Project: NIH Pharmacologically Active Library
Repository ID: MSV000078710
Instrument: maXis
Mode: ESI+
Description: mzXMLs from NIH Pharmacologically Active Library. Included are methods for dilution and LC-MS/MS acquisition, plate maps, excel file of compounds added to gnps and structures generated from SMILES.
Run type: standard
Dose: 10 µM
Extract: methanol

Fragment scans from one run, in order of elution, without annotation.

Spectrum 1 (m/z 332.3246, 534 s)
52.0116[256]
91.0563[292]
132.0614[230]
145.0686[230]
149.0585[292]
173.1087[225]
204.9759[246]
209.1373[256]
240.2699[999]
286.2059[271]
295.3698[522]
296.1057[241]
312.2215[261]
330.3181[205]

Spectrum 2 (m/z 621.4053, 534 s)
107.9732[571]
156.9436[535]
181.0407[547]
215.0184[571]
251.1902[702]
315.0551[677]
335.0616[999]
336.0875[737]
340.3556[677]
517.3251[559]
521.2303[797]
523.2389[868]
524.2146[725]
619.4308[916]

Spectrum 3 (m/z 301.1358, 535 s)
91.0597[403]
157.8826[437]
168.0770[411]
169.0837[395]
173.1008[420]
184.1120[386]
187.1275[420]
197.1108[512]
198.1293[529]
212.1412[369]
212.2326[999]
213.1080[470]
285.1563[453]
299.2121[747]

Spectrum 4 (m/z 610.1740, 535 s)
147.0670[452]
149.0408[399]
221.0847[287]
239.0966[435]
266.9983[999]
281.0487[394]
285.0096[714]
287.0068[330]
299.0604[396]
300.0606[341]
355.0677[618]
356.0750[396]
400.9821[435]
608.4161[517]

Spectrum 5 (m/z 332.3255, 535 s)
77.9821[544]
91.0527[490]
115.0603[392]
123.0757[384]
197.0892[384]
212.1452[446]
233.1037[375]
240.2691[999]
257.1375[330]
277.1344[375]
289.0492[330]
301.1352[455]
314.2586[410]
317.1728[357]

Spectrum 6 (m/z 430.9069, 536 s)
80.1109[714]
84.0453[870]
90.9799[642]
109.1079[628]
129.0918[699]
131.0895[685]
137.1376[728]
158.9584[999]
226.9450[614]
250.1563[685]
259.1939[742]
384.2069[614]
429.3178[728]
429.3804[614]

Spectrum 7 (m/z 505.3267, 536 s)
155.0746[151]
157.8156[127]
165.1271[116]
170.9191[137]
184.8940[119]
188.1014[127]
252.8757[116]
258.2111[153]
381.2086[114]
419.3877[116]
485.3635[119]
503.3245[188]
503.4265[164]
505.3313[999]

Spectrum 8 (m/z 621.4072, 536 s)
144.0903[148]
159.1235[135]
164.1515[127]
184.7966[156]
215.0717[132]
467.3964[127]
475.4952[127]
590.3746[162]
596.0416[138]
618.3864[122]
618.4410[239]
618.7130[122]
619.4160[199]
621.4130[999]

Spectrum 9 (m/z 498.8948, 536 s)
85.0391[490]
103.8808[547]
123.9450[432]
129.9821[836]
135.1149[375]
149.1324[547]
158.9635[999]
180.1734[519]
267.1595[432]
331.2893[375]
355.2033[432]
356.1380[442]
414.2595[384]
496.3986[403]

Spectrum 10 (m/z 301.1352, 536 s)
55.0316[460]
91.0597[558]
91.0806[500]
119.0723[529]
123.8453[480]
130.0662[519]
143.0814[529]
144.0855[500]
147.1044[509]
198.1272[735]
199.1202[460]
212.2408[999]
245.1085[500]
255.1657[598]

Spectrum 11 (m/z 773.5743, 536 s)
90.9780[150]
164.9558[150]
203.1455[132]
219.1736[999]
251.1375[176]
285.0027[170]
292.2490[138]
309.2612[165]
315.1979[132]
510.3457[224]
753.6998[197]
771.4960[278]
771.5967[200]
773.5859[619]

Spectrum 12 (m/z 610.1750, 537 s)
147.0638[728]
149.0432[512]
167.0517[327]
205.0507[331]
221.0844[715]
266.9940[672]
281.0503[784]
283.0391[375]
285.0105[521]
326.9661[564]
355.0685[999]
356.0705[737]
400.9883[698]
401.9777[319]

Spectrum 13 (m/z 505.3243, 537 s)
108.0812[704]
149.0712[633]
159.8626[759]
171.1221[844]
243.2052[619]
286.2339[619]
305.1866[689]
313.2469[704]
374.2112[619]
383.2323[802]
387.3149[619]
460.2423[689]
465.3162[999]
502.2946[633]

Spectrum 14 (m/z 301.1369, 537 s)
91.0536[999]
105.0730[398]
120.0779[421]
129.0624[330]
146.0586[368]
185.1173[360]
187.1037[390]
196.1069[458]
197.1060[330]
202.2416[330]
229.1362[376]
272.1472[360]
282.2206[323]
299.2095[661]

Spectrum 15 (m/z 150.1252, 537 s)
91.0521[440]
93.0573[529]
96.1236[619]
106.0705[549]
117.0653[420]
120.0768[879]
121.0920[679]
122.0818[539]
132.0841[889]
133.0751[340]
134.0965[579]
135.1058[999]
146.0922[420]
150.1265[370]

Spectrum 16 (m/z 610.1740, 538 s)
149.0472[291]
221.0836[412]
240.1013[305]
266.9963[546]
267.9989[358]
281.0493[515]
282.0463[403]
285.0132[461]
286.0097[443]
299.0558[999]
355.0691[408]
356.0729[408]
401.9951[296]
608.5336[269]

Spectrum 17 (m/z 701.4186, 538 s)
158.9651[481]
186.1299[233]
226.9488[683]
383.1300[216]
493.3144[182]
589.3034[484]
590.3098[373]
644.3558[467]
645.3616[999]
646.3572[487]
647.3801[219]
698.9758[171]
699.4717[194]
701.4191[336]

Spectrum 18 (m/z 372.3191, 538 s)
174.0977[71]
188.1473[82]
199.0918[81]
215.1414[73]
226.1537[75]
230.1555[121]
245.1775[134]
246.1814[135]
288.2642[73]
347.2501[103]
354.2655[73]
356.2946[340]
357.2988[182]
372.3243[999]

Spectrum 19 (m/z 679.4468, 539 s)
155.9630[340]
177.0382[327]
189.1536[333]
220.1685[400]
273.1589[346]
399.3615[346]
495.2605[493]
511.2476[440]
551.3258[373]
552.3336[413]
607.3823[520]
654.4186[380]
677.3674[327]
677.4592[999]

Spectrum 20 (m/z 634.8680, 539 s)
129.9864[561]
156.9214[520]
156.9838[616]
158.9642[999]
159.9660[534]
213.0125[547]
226.9486[944]
318.1053[931]
404.2329[630]
468.1447[602]
489.2336[671]
505.3406[643]
522.3087[602]
595.4820[671]

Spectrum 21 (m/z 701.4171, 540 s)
158.9645[474]
226.9504[747]
360.9016[288]
417.2464[293]
439.1942[422]
590.3190[309]
630.3370[319]
644.3574[366]
645.3597[999]
646.3819[906]
670.8146[314]
698.4717[293]
699.2043[309]
699.4819[633]

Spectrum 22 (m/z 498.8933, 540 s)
82.9087[425]
95.0823[391]
128.9584[375]
151.0730[466]
158.9654[674]
162.1304[475]
217.1491[366]
226.9547[999]
227.9446[366]
341.1172[366]
427.3820[458]
495.0318[433]
496.4914[483]
497.3509[400]

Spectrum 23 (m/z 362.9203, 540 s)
99.1007[637]
156.0970[753]
158.9644[999]
168.0867[724]
171.1172[869]
180.0892[999]
214.1473[825]
227.0649[855]
262.1632[652]
266.1808[652]
272.1536[666]
284.2941[652]
360.2439[709]
360.3535[709]

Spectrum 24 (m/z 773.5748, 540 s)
108.0816[313]
158.9616[444]
172.1259[267]
200.1101[267]
207.8447[227]
219.1752[999]
219.2424[267]
220.1784[494]
226.9521[797]
247.1037[237]
249.1228[247]
294.9159[257]
771.7404[252]
773.5846[676]

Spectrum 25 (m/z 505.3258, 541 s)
120.9890[188]
121.1007[170]
166.1261[177]
187.0764[177]
252.8664[163]
330.8944[170]
340.1511[188]
399.9709[170]
400.2496[159]
433.3402[181]
466.3107[163]
485.4379[181]
502.3951[170]
505.3322[999]

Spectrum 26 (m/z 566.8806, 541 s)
145.0956[274]
158.9637[796]
161.1386[252]
226.9474[999]
251.0556[258]
393.2209[285]
418.1539[302]
428.2716[291]
442.0728[263]
461.3448[263]
523.3632[269]
523.4113[280]
563.3882[549]
564.3779[746]

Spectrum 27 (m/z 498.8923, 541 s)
109.0788[299]
137.9570[317]
158.9618[999]
161.1259[292]
177.1631[280]
184.8752[329]
210.1382[286]
243.2115[335]
283.1946[341]
308.1948[299]
319.7980[292]
455.3242[463]
457.3477[292]
496.3201[311]

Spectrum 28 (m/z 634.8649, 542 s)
88.8698[232]
125.0177[254]
156.0948[215]
158.9649[883]
220.9375[243]
226.9517[999]
250.1671[260]
317.8753[226]
453.2069[226]
459.2907[281]
523.3749[226]
583.3497[232]
615.3366[260]
632.9039[237]

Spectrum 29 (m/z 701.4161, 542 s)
158.9616[328]
226.9529[999]
281.0416[236]
362.9125[333]
379.1017[256]
388.8521[265]
439.1227[241]
441.8008[251]
589.3041[256]
591.3862[232]
645.3706[502]
646.3655[671]
698.8207[294]
701.4263[700]

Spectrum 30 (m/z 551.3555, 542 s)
201.1816[661]
227.1611[661]
242.1541[675]
295.0563[675]
299.3730[901]
507.3751[999]
509.3784[717]
510.3519[704]
511.3904[830]
512.3859[886]
532.9120[689]
548.3738[661]
549.4276[689]
549.6053[830]

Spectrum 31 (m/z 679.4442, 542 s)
134.9993[242]
200.9445[283]
226.9512[448]
298.2754[257]
318.1024[273]
374.1766[263]
379.1598[263]
383.1270[376]
439.1996[999]
495.2604[711]
552.3145[273]
607.3634[448]
677.4565[330]
677.7823[247]

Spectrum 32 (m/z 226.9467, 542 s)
103.0587[417]
126.9672[410]
131.0872[374]
170.0955[633]
171.1016[503]
182.0765[374]
182.0969[446]
184.0961[999]
185.1131[395]
195.0934[546]
197.1108[639]
198.1103[560]
209.1102[446]
210.1101[899]

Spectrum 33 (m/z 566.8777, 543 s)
122.1001[212]
149.1294[228]
158.9606[453]
184.8885[318]
226.9511[999]
258.1406[220]
272.1700[236]
343.1088[236]
354.1011[196]
563.3681[236]
564.3745[334]
564.4097[453]
564.8694[220]
565.3384[339]

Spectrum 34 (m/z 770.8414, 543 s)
108.0790[434]
155.1043[344]
158.9616[620]
199.1005[379]
219.1710[999]
219.2188[434]
220.1776[703]
226.9533[847]
362.9149[744]
453.2700[365]
473.2971[351]
611.8748[358]
619.3070[344]
705.4019[351]

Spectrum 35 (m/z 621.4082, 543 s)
60.0338[552]
123.0955[646]
177.0490[576]
218.9154[552]
227.2119[599]
242.8699[611]
352.8475[576]
362.9235[588]
398.1445[940]
500.3601[611]
513.3911[564]
579.4398[576]
619.3779[999]
619.4135[964]

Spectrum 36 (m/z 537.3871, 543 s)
128.0400[803]
129.9817[963]
159.1084[856]
160.9691[892]
284.8379[821]
286.1596[928]
344.9732[803]
353.1093[803]
369.2083[999]
390.2423[749]
460.9681[874]
481.0623[874]
497.3816[999]
497.4348[892]

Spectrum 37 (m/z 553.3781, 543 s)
116.9403[271]
129.9888[327]
175.1262[305]
298.3420[536]
300.3688[277]
353.3412[299]
511.3949[423]
550.6272[999]
551.0705[288]
551.3693[898]
551.4115[412]
551.4187[514]
551.6344[745]
553.3747[576]

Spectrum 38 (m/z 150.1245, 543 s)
87.9228[254]
88.8876[45]
106.0661[836]
107.0696[164]
108.0728[409]
119.0766[509]
120.0821[663]
121.0857[627]
122.1147[400]
125.0465[200]
131.0644[272]
133.0704[418]
134.0964[327]
135.1022[999]

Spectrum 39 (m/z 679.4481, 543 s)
147.0681[339]
169.0894[333]
243.9443[313]
261.2261[307]
383.1390[463]
439.2088[744]
495.2686[999]
496.2669[894]
533.6192[333]
567.3094[587]
608.3952[431]
677.1080[313]
677.4445[692]
677.4529[829]

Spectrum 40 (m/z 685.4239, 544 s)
214.1470[73]
225.0449[76]
342.0143[94]
355.0804[77]
359.0323[175]
369.1687[73]
516.7654[73]
597.3104[105]
612.4214[77]
621.4336[124]
682.1777[98]
683.1086[73]
683.4432[183]
685.4301[999]

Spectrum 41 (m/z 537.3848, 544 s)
111.0793[548]
129.9893[644]
184.8858[577]
187.1526[490]
269.8305[538]
323.2739[528]
369.2090[701]
446.3050[481]
449.3503[481]
494.3514[509]
508.5948[481]
534.8614[634]
535.3927[999]
535.8423[490]

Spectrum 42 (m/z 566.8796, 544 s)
90.9799[380]
150.0862[380]
158.9619[999]
218.0974[357]
226.9499[523]
254.2507[436]
299.1696[349]
457.4494[365]
465.3975[373]
525.4482[452]
535.2988[357]
564.0703[365]
564.3850[824]
564.5620[349]

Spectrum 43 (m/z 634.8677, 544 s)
150.1276[256]
158.9642[999]
226.9509[465]
283.2613[279]
284.2840[296]
363.7468[261]
459.4012[279]
519.2525[267]
565.3804[256]
575.5299[261]
591.4630[296]
610.3544[279]
632.3026[279]
632.3977[256]

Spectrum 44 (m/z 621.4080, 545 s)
158.9623[999]
172.1155[734]
253.2108[708]
263.7932[708]
264.1262[658]
311.2943[632]
431.2916[607]
516.3492[620]
554.3414[670]
579.3371[595]
591.3807[582]
607.4370[721]
619.3871[708]
619.4331[910]

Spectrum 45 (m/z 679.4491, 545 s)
239.0959[371]
240.9104[345]
242.9009[352]
383.1451[434]
439.1990[534]
440.2006[459]
495.2673[917]
496.2662[779]
551.3236[999]
607.3779[867]
608.3881[490]
629.4180[364]
677.4493[785]
677.5013[345]

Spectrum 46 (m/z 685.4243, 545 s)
150.1349[61]
207.0287[58]
215.1153[58]
222.0850[59]
301.9196[59]
314.3114[58]
324.9688[76]
341.0130[108]
545.3615[59]
597.3248[58]
645.4985[86]
683.3888[68]
683.4260[78]
685.4343[999]

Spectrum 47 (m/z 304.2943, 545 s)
91.0517[299]
127.0262[239]
134.0941[269]
152.0678[353]
173.0803[329]
198.0962[622]
198.1299[263]
204.1338[239]
212.2365[999]
213.2363[520]
221.1118[257]
222.1282[287]
231.1833[299]
287.1469[263]

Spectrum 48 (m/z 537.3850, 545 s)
98.1045[525]
129.0713[595]
129.9852[555]
136.0790[494]
137.0978[494]
239.2326[545]
254.1713[545]
291.8101[595]
336.8033[635]
364.3847[555]
369.2040[484]
371.0027[484]
535.3723[999]
535.5289[575]

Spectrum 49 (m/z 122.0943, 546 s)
89.0368[216]
91.0406[194]
105.9480[125]
106.0649[999]
107.0713[479]
107.9777[68]
108.0728[163]
120.0777[167]
122.0945[501]

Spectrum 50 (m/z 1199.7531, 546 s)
125.9316[534]
129.9978[514]
140.9560[475]
219.1727[762]
226.9515[999]
277.9533[485]
347.7476[485]
359.0321[564]
418.4790[485]
590.1566[504]
730.3051[623]
762.8194[514]
951.0960[603]
1198.1455[475]

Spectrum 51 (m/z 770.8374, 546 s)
122.0962[257]
158.9621[442]
221.0763[279]
226.9521[999]
286.9041[322]
305.1862[410]
307.2063[317]
320.8532[257]
343.7173[355]
347.2467[262]
359.9982[273]
445.2626[257]
466.3897[311]
729.5146[279]

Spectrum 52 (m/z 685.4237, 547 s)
129.9821[77]
133.9743[75]
207.0288[78]
256.1616[74]
275.1266[78]
341.0166[96]
405.9318[92]
420.9990[75]
527.3340[75]
552.3332[88]
603.3818[99]
682.4590[86]
683.4293[109]
685.4319[999]

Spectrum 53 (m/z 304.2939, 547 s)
91.0539[505]
107.0695[241]
120.0908[291]
132.0780[214]
146.0945[241]
148.1030[214]
159.1008[214]
164.0570[225]
167.9627[214]
176.1470[209]
197.1225[252]
212.2360[999]
258.1437[230]
275.2224[214]

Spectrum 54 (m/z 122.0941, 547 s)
91.0499[175]
92.0507[369]
106.0639[999]
106.1181[58]
107.0702[868]
107.8949[165]
114.1376[194]
114.9770[145]
122.0966[572]

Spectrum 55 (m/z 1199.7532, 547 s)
74.9536[68]
117.0975[85]
161.1813[67]
219.1760[127]
403.1415[72]
537.3919[79]
538.3936[101]
564.2513[80]
729.2853[80]
921.5468[119]
923.5771[68]
1197.7277[82]
1197.7784[79]
1199.7681[999]

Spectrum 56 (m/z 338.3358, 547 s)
133.8729[709]
143.1242[693]
149.1281[709]
168.0788[741]
175.1156[951]
184.1098[935]
211.1222[983]
212.1421[725]
228.1638[806]
240.1447[709]
266.1290[999]
286.1292[774]
294.3349[725]
300.0376[758]

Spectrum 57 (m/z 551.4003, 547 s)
108.0780[654]
110.1018[592]
117.9558[567]
135.1217[555]
201.1756[802]
205.1160[642]
255.2259[666]
313.1832[629]
369.3751[617]
479.3742[567]
509.3615[975]
511.3859[678]
548.3870[592]
549.3423[999]

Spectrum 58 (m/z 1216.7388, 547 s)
158.9653[240]
219.1716[226]
226.9400[297]
310.9083[203]
333.1392[221]
355.0417[231]
371.0920[221]
430.9112[203]
514.2165[245]
551.4147[259]
582.8345[203]
701.4424[217]
1213.7502[429]
1216.7534[999]

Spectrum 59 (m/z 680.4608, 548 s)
130.8685[432]
262.8112[354]
341.0177[380]
361.7905[348]
383.1471[412]
439.2042[438]
439.2108[419]
495.2662[999]
496.2755[902]
551.3375[799]
552.3378[445]
607.3842[657]
677.4002[348]
677.4371[509]

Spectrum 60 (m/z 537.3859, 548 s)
163.1533[824]
171.0335[762]
184.8927[862]
238.2147[687]
271.1497[737]
290.7978[624]
319.1786[687]
320.7879[624]
341.1501[824]
369.2076[724]
370.1997[999]
370.8034[674]
513.3549[924]
525.5303[674]

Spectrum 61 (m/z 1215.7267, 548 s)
153.9142[97]
158.9703[82]
219.1687[83]
226.9523[119]
262.9048[76]
302.1964[89]
395.1489[78]
400.9028[89]
444.8386[102]
487.4132[83]
551.4121[89]
685.4291[152]
757.9457[85]
1215.7410[999]

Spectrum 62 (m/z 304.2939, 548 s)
91.0539[338]
132.0804[281]
148.0739[289]
170.1003[345]
174.0873[267]
194.8322[317]
212.2362[999]
242.1724[310]
270.1837[302]
272.1075[260]
300.2032[324]
301.1696[281]
302.0995[387]
302.2517[338]

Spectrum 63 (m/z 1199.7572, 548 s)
150.0691[129]
219.1710[362]
261.1586[163]
449.2490[146]
509.8209[146]
522.3862[168]
531.1392[149]
537.3967[272]
538.3516[126]
538.3961[191]
564.2608[174]
1081.9196[132]
1197.9253[132]
1199.7711[999]

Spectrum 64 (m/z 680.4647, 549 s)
304.8248[286]
310.0141[327]
375.4401[310]
439.1907[514]
440.2004[292]
495.2653[999]
496.2637[351]
496.3034[286]
551.3204[503]
607.3912[356]
608.3950[315]
664.4385[310]
678.4501[327]
680.4548[730]

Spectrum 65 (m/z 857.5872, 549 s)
184.8966[219]
244.1277[266]
259.1617[215]
276.1345[219]
293.7138[299]
422.6793[229]
463.9557[285]
499.7592[233]
716.6002[210]
755.5068[999]
756.4957[546]
771.5466[257]
814.6364[210]
857.5989[252]

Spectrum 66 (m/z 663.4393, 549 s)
108.0852[321]
245.2299[321]
311.2914[615]
327.0928[328]
329.2382[300]
383.1482[349]
413.1985[342]
439.2166[566]
495.2693[999]
503.4056[300]
551.3179[524]
563.7062[363]
607.3871[391]
663.4402[321]

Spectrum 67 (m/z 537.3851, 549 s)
143.0718[142]
177.1125[134]
184.8869[153]
226.8938[136]
249.2105[125]
251.0331[122]
260.7951[128]
274.8130[134]
319.7904[131]
337.2862[139]
350.2239[164]
363.7845[150]
535.4045[150]
537.3899[999]

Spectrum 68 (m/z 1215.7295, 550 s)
216.9261[200]
259.1744[114]
261.1038[116]
374.0875[95]
448.8734[98]
531.8044[95]
664.2985[102]
699.6775[95]
701.4374[128]
904.9685[95]
952.5635[98]
1032.6002[95]
1213.7234[182]
1215.7466[999]

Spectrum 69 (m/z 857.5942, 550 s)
103.0728[246]
129.9865[301]
144.0854[257]
259.1360[251]
305.3009[324]
343.1676[329]
362.9309[268]
448.7343[257]
480.2723[257]
638.7701[257]
729.5359[257]
755.4928[999]
756.5010[491]
758.5428[262]

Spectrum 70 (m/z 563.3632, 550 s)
97.0859[360]
121.1050[448]
187.1089[384]
226.9538[376]
251.0458[440]
322.2536[408]
358.1651[352]
371.1602[408]
397.8835[408]
451.3945[352]
481.2761[464]
495.3818[392]
523.3785[503]
563.3714[999]

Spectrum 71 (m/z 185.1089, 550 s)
85.0794[433]
98.9621[999]
116.9692[699]
118.9689[325]
120.9408[391]
126.9694[708]
129.0690[366]
131.0940[333]
148.9641[341]
153.0511[375]
154.0673[358]
155.0568[341]
156.0725[350]
170.0861[699]

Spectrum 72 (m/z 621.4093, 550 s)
102.0891[297]
117.0953[274]
148.1344[297]
155.0199[274]
158.9658[285]
242.9814[268]
286.9412[291]
409.1324[337]
454.2365[274]
576.8721[285]
578.3263[325]
580.3271[285]
619.3904[434]
621.4139[999]

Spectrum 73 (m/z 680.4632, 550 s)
186.1273[679]
187.0354[653]
226.1180[730]
305.0645[691]
439.1957[935]
496.2625[999]
497.2925[615]
551.3270[896]
576.0836[640]
607.3983[756]
608.3991[935]
648.8657[628]
663.4293[628]
677.7035[781]

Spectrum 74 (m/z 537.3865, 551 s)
97.0997[243]
119.0852[150]
127.0061[154]
130.0659[157]
187.9948[181]
199.1201[150]
273.8307[168]
336.8134[161]
363.7808[168]
369.2019[226]
431.3741[154]
494.3410[157]
535.3657[161]
537.3929[999]

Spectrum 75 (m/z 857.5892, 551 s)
218.8859[206]
236.1517[197]
284.2839[223]
341.9483[245]
394.3105[210]
622.4363[228]
658.4326[215]
693.7568[210]
755.4963[999]
756.4973[592]
756.5109[276]
757.5175[276]
813.5345[193]
854.4518[223]

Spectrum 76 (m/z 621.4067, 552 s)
168.9393[201]
170.9371[205]
187.9512[192]
188.9485[243]
240.9597[568]
242.9583[337]
243.9287[196]
343.2673[230]
432.3834[205]
454.2153[205]
579.4413[316]
619.3835[213]
619.5397[265]
621.4094[999]

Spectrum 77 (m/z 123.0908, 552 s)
89.1251[315]
92.0519[338]
93.0553[277]
106.0622[338]
107.0740[999]
121.0875[346]

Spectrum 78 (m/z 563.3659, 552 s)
282.2805[687]
343.2599[656]
349.2264[874]
363.1737[936]
423.1704[640]
429.2065[999]
449.3586[671]
466.2350[609]
519.3611[718]
521.3907[609]
523.3447[625]
545.8544[936]
561.3411[827]
561.5223[671]

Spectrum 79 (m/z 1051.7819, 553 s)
138.0245[131]
184.8884[149]
216.9230[131]
358.8169[122]
387.7296[134]
475.8506[131]
537.3873[999]
538.3834[717]
538.3945[488]
539.3994[232]
686.4362[166]
705.6815[128]
874.6122[164]
879.1329[125]

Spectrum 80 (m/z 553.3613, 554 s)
108.0809[657]
133.9348[379]
135.1214[426]
173.9898[407]
256.9645[555]
311.9439[389]
321.9266[629]
355.7990[416]
383.2155[407]
432.4073[518]
495.3406[426]
510.3817[472]
540.9814[407]
551.4035[999]

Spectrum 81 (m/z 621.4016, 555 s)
115.9456[999]
137.0626[909]
149.0586[856]
163.1097[678]
173.0773[981]
219.1770[749]
240.9547[678]
253.0740[696]
261.1644[767]
290.9193[732]
314.1766[732]
359.2803[892]
458.7220[696]
519.3148[678]

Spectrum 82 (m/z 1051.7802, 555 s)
96.0452[176]
129.0529[153]
235.0910[143]
408.8394[124]
432.8336[140]
529.3275[120]
537.3897[999]
538.3978[211]
539.3906[166]
575.7862[127]
644.6628[124]
724.5432[127]
886.8082[143]
892.4897[120]

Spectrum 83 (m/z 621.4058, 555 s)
137.9425[580]
240.9552[999]
242.9623[567]
263.0397[543]
276.3290[518]
299.7922[493]
313.1859[530]
321.1579[530]
325.2479[518]
332.9459[555]
419.8471[691]
470.3645[493]
619.3984[580]
619.5233[530]

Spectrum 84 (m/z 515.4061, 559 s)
54.9991[444]
128.1052[389]
158.9266[721]
214.9213[999]
232.9302[416]
247.0689[370]
253.0838[398]
316.2124[379]
332.8375[426]
340.3084[444]
344.2633[694]
361.2717[416]
460.3098[546]
513.2642[444]

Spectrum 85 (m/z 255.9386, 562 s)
101.9422[361]
113.1149[330]
133.0129[423]
140.9136[407]
156.8915[338]
158.0980[384]
158.9264[999]
162.8736[346]
164.8942[346]
166.8933[407]
170.0969[407]
170.9240[599]
173.9349[407]
222.1161[346]

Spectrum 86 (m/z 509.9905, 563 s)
97.9921[469]
208.8760[428]
214.9131[449]
232.9245[999]
308.8547[428]
329.9532[571]
373.0945[530]
379.8179[510]
383.7786[479]
415.0652[500]
416.8676[469]
423.8211[449]
450.7894[469]
454.2699[560]

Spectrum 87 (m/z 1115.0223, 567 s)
47.0091[111]
70.0312[91]
126.0544[111]
150.9945[116]
183.7777[86]
192.0211[109]
194.0339[999]
195.0418[109]
196.0324[340]
197.0302[157]
197.0721[91]
198.0541[120]
599.3741[100]
636.2972[86]

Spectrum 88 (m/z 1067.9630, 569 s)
82.9721[245]
129.9389[321]
134.9598[280]
147.9746[263]
150.9967[286]
164.9825[730]
166.9799[584]
174.9796[467]
216.0388[315]
671.9025[263]
858.2261[292]
894.4850[257]
903.1075[286]
1067.9784[999]

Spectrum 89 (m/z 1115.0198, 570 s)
107.9342[60]
176.0289[89]
176.9986[53]
178.0408[49]
194.0340[999]
195.0332[87]
196.0317[377]
196.0648[64]
197.0316[62]
413.9350[57]
782.5651[63]
902.0428[100]
921.9867[69]
922.0471[54]

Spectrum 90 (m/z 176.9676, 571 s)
88.0702[414]
91.0595[223]
94.8979[436]
96.9349[999]
103.0222[159]
113.9696[521]
119.0829[414]
121.0283[648]
125.9896[478]
134.9342[372]
141.9547[468]
142.0711[213]
159.9655[542]
168.9339[425]

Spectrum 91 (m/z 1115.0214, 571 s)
100.0064[100]
133.9787[95]
145.9813[111]
150.9905[165]
190.0004[104]
192.0180[106]
194.0344[999]
195.0375[178]
196.0317[477]
197.0364[167]
202.0113[95]
206.0305[121]
934.3503[115]
990.6672[130]
